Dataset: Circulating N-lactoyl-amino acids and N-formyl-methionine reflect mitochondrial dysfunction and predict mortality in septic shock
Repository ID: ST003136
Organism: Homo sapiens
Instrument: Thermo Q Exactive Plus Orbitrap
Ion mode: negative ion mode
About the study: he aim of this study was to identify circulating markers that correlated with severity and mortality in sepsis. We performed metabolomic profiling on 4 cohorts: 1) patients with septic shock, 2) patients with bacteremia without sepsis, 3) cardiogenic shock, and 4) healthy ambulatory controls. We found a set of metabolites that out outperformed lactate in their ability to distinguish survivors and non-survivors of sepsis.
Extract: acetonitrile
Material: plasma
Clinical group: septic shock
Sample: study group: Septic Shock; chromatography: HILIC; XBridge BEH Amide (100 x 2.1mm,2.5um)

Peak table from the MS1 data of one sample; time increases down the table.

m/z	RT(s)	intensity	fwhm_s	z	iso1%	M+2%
265.061	194	3.0e5	14	-	-	-
291.076	194	2.7e5	12	-	-	-
577.150	194	2.1e5	10	1	34	-
262.014	194	2.0e5	12	-	-	-
248.096	194	1.7e5	15	-	-	-
219.037	194	1.4e5	13	-	-	-
410.059	194	1.2e5	14	-	-	-
181.060	194	1.2e5	14	-	-	-
455.110	194	1.2e5	16	-	-	-
329.153	194	1.1e5	13	-	-	-
259.130	194	9.9e4	18	-	-	-
196.843	194	9.5e4	18	-	-	-
300.068	194	9.3e4	13	-	-	-
398.104	194	9.1e4	15	-	-	-
526.248	194	8.9e4	13	-	-	-
216.088	194	8.3e4	14	-	-	-
167.837	194	8.1e4	14	-	-	-
226.816	194	7.9e4	13	-	-	-
279.112	194	7.7e4	8	-	-	-
204.067	194	7.7e4	8	-	-	-
217.012	194	7.4e4	6	-	-	-
299.071	194	7.4e4	14	-	-	-
267.109	194	7.1e4	9	-	-	-
324.763	194	6.7e4	13	-	-	-
396.073	194	5.1e4	9	-	-	-
354.029	194	4.7e4	7	-	-	-
211.061	196	9.0e5	12	1	12	-
190.054	196	5.5e5	15	-	-	-
150.887	196	5.3e5	14	-	-	-
263.628	196	4.6e5	16	2	39	-
439.115	196	4.5e5	14	1	39	-
415.151	196	4.3e5	18	1	26	-
134.061	196	4.3e5	12	-	-	-
98.967	196	4.0e5	13	-	-	-
352.033	196	3.6e5	10	-	-	-
453.177	196	3.2e5	12	1	23	-
188.093	196	3.1e5	16	-	-	-
210.842	196	3.1e5	14	-	-	-
71.014	196	2.8e5	19	-	-	-
162.023	196	2.6e5	14	-	-	-
